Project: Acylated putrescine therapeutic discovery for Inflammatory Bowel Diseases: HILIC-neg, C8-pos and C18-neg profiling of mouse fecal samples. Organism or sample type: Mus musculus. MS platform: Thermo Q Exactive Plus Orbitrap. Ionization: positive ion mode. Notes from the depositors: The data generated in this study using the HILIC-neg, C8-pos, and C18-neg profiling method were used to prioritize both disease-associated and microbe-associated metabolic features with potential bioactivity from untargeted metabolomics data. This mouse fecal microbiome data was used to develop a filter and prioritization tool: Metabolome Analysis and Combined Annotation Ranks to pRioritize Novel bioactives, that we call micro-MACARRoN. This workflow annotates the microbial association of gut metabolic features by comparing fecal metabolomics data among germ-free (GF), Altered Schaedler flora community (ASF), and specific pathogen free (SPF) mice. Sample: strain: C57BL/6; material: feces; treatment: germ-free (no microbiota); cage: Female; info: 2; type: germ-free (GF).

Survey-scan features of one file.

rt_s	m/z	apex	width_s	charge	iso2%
333	367.282	1.8e7	5	1	3
333	327.290	3.3e6	5	1	2
336	550.388	2.2e6	4	1	-
337	301.212	2.2e6	3	1	-
337	551.435	2.1e6	3	1	7
337	363.182	1.5e6	5	1	-
340	236.072	9.4e6	22	-	-
340	228.196	7.6e6	6	1	1
340	337.272	4.6e6	4	1	3
340	244.191	2.2e6	5	-	-
340	242.212	1.8e6	6	1	-
340	408.309	4.7e6	5	1	4
341	339.287	2.7e6	4	1	3
341	417.369	1.7e6	4	1	4
341	497.378	1.7e6	6	1	5
342	284.295	5.7e7	5	1	2
342	306.277	8.7e6	6	1	-
342	567.583	1.7e6	4	-	-
342	589.565	1.5e6	3	1	8
343	519.360	1.9e6	4	1	4
343	338.342	1.9e6	12	1	3
343	315.337	1.7e6	5	1	-
345	594.381	2.1e6	3	1	6
347	327.227	3.8e6	2	1	2
347	603.466	1.7e6	3	1	10
347	321.210	1.5e6	4	1	-
347	625.448	1.4e6	3	1	-
348	407.294	2.4e6	3	1	-
349	449.285	1.5e6	3	-	-
349	402.338	9.4e6	9	1	-
349	466.330	5.9e6	4	1	-
349	783.664	2.1e6	4	-	-
349	401.343	2.5e6	9	-	-
351	390.358	1.1e7	10	1	5
351	310.310	9.3e6	5	1	-
351	376.367	3.6e6	5	-	-
351	802.580	1.6e6	5	-	-
351	382.301	6.0e7	9	1	2
351	398.274	1.6e6	10	-	-
352	743.640	1.6e7	6	1	6
352	736.598	2.6e6	3	2	-
352	344.314	1.6e6	4	-	-
352	801.576	3.3e6	5	-	-
352	341.305	5.4e8	5	1	3
352	285.279	1.5e7	5	1	-
352	741.641	7.3e6	6	-	-
352	769.574	4.1e6	5	-	-
352	746.595	3.5e6	7	-	-
352	557.443	3.3e6	3	2	-
353	359.316	1.4e9	5	1	3
353	376.342	6.0e8	5	1	3
353	381.297	2.6e8	9	-	-
353	739.606	1.0e8	6	1	11
353	267.268	4.8e7	5	1	-
353	742.637	3.8e7	6	-	-
353	747.592	1.5e7	7	1	13
353	249.258	8.7e6	5	1	-
353	397.272	6.5e6	10	-	-
353	299.295	5.8e6	5	-	-
355	443.269	2.2e6	9	1	-
355	770.577	1.9e6	5	-	-
356	416.354	4.2e6	11	1	-
357	756.653	1.5e6	5	1	-
357	449.285	1.4e6	5	-	-
358	460.415	5.2e6	4	1	6
359	594.380	2.7e6	7	-	-
363	391.285	2.3e7	4	1	4
363	413.267	7.4e6	4	1	4
363	422.327	2.2e6	4	1	5
364	336.326	5.1e6	5	1	2
364	358.308	2.1e6	4	-	-
368	369.352	7.2e6	5	1	4
368	371.316	4.4e6	4	1	3
368	393.298	1.5e6	4	1	-
372	463.319	2.0e6	4	1	-
377	236.072	1.0e7	29	1	5
378	309.279	3.1e6	3	1	-
378	326.306	2.9e6	3	1	2
378	353.267	3.9e6	28	1	-
379	427.358	3.0e6	4	1	4
379	449.339	1.7e6	3	1	-
380	365.303	3.9e6	4	1	-
381	345.337	4.6e6	4	1	3
382	367.319	1.4e7	4	1	3
382	362.363	2.2e6	4	1	3
383	312.326	4.2e6	4	1	3
384	488.447	1.5e6	4	1	-
387	597.413	7.2e6	5	1	8
387	592.458	2.8e6	5	1	10
387	395.368	1.7e6	5	1	-
388	451.355	2.0e6	4	1	-
389	429.373	6.5e6	4	1	5
389	573.407	1.6e6	6	-	-
390	338.342	3.0e8	4	1	3
390	360.324	4.9e7	5	1	3
390	675.677	3.2e7	3	1	12
390	369.384	1.7e7	5	1	-
390	697.659	1.1e7	4	1	12
390	701.620	1.0e7	4	1	13
390	321.315	2.8e6	5	1	-
390	376.298	2.3e6	5	1	-
390	551.425	3.4e6	6	1	6
392	681.651	1.8e6	4	1	12
392	404.374	9.5e6	4	1	-
392	746.664	3.9e6	4	1	13
392	431.389	1.9e6	4	1	-
393	409.329	2.2e7	4	1	3
393	369.336	3.9e6	4	1	4
393	387.347	1.4e7	4	1	3
393	622.445	6.0e7	4	1	8
393	488.447	8.1e6	4	1	6
393	644.427	2.7e6	4	1	-
395	585.413	1.1e7	5	1	9
395	580.458	5.7e6	5	1	8
395	383.368	4.4e6	5	1	5
398	592.458	2.1e6	4	-	-
399	419.316	7.2e6	11	1	5
399	597.413	4.9e6	5	1	-
400	441.298	2.9e6	10	1	5
401	425.339	1.4e6	4	1	-
403	512.505	2.0e6	4	1	7
406	587.429	2.1e6	3	1	8
409	599.428	2.8e7	6	1	8
409	594.474	1.7e7	5	1	8
409	397.383	1.3e7	5	1	5
409	812.511	1.8e6	7	1	16
409	615.403	1.5e6	7	1	13
409	568.428	2.0e6	10	-	-
409	569.434	1.5e6	6	1	-
415	551.426	2.9e6	4	1	10
419	397.347	1.4e6	4	1	-
420	601.445	7.7e6	5	1	8
420	596.490	2.6e6	5	1	-
422	395.350	8.4e6	4	1	3
422	373.368	2.8e6	4	1	-
422	439.394	2.1e6	5	1	6
422	479.387	1.7e6	6	1	7
422	390.395	2.1e6	4	1	-
423	340.358	8.3e6	4	1	3
424	362.340	1.4e6	5	1	-
427	516.479	2.2e6	4	1	9
427	447.348	1.6e6	8	-	-
429	421.366	2.2e6	5	1	4
429	388.355	1.9e6	4	1	5
429	366.374	5.9e6	4	1	3
432	385.347	6.8e6	4	1	5
432	437.361	4.1e6	4	1	4
433	540.536	2.3e6	6	1	-
433	585.444	1.6e6	9	-	-
435	585.110	1.5e6	10	1	-
436	469.366	3.5e6	4	1	6
436	429.373	5.8e6	4	1	5
438	648.818	1.4e6	9	3	-
440	411.363	1.1e7	4	1	5
440	433.345	2.5e6	4	1	4
444	604.791	1.9e6	10	3	-
444	604.457	1.9e6	10	-	-
447	682.840	1.4e6	9	3	-
447	399.363	2.6e7	4	1	5
447	421.345	3.9e6	4	1	4
447	667.830	1.5e6	8	3	-
448	653.155	1.5e6	9	1	-
448	531.409	2.5e6	5	1	-
450	653.491	1.4e6	9	-	-
451	551.425	2.1e6	4	1	8
451	638.479	1.5e6	10	3	-
451	574.484	1.6e6	9	-	-
452	624.473	1.5e6	9	-	-
452	411.363	2.0e7	4	1	5
452	623.804	2.6e6	9	3	-
452	433.345	2.8e6	5	1	4
453	599.447	1.7e6	4	1	11
453	569.435	1.8e6	3	1	8
458	672.502	1.5e6	9	3	-
459	657.827	1.6e6	10	1	-
461	756.560	6.6e6	3	1	12
461	734.578	6.2e6	5	1	11
461	643.151	2.8e6	9	1	-
461	740.522	2.2e6	3	1	10
461	658.161	1.7e6	9	-	-
462	643.820	1.7e6	9	-	-
462	423.381	1.6e6	4	1	-
462	568.567	5.1e6	4	-	-
462	643.486	3.1e6	9	-	-
462	368.389	1.6e6	5	1	-
463	416.365	2.6e6	4	1	7
463	569.570	1.9e6	4	1	-
464	413.378	6.7e7	4	1	5
464	435.360	9.7e6	4	1	5
464	825.749	2.1e6	3	1	23
464	721.535	1.4e6	8	-	-
464	444.421	1.6e6	6	-	-
465	692.184	1.8e6	9	-	-
466	449.397	2.1e6	4	1	-
467	691.849	1.4e6	10	-	-
468	677.174	1.7e6	10	-	-
469	677.509	1.8e6	10	3	-
470	662.833	2.8e6	10	3	-
470	465.392	3.0e6	4	1	-
471	662.499	2.8e6	10	-	-
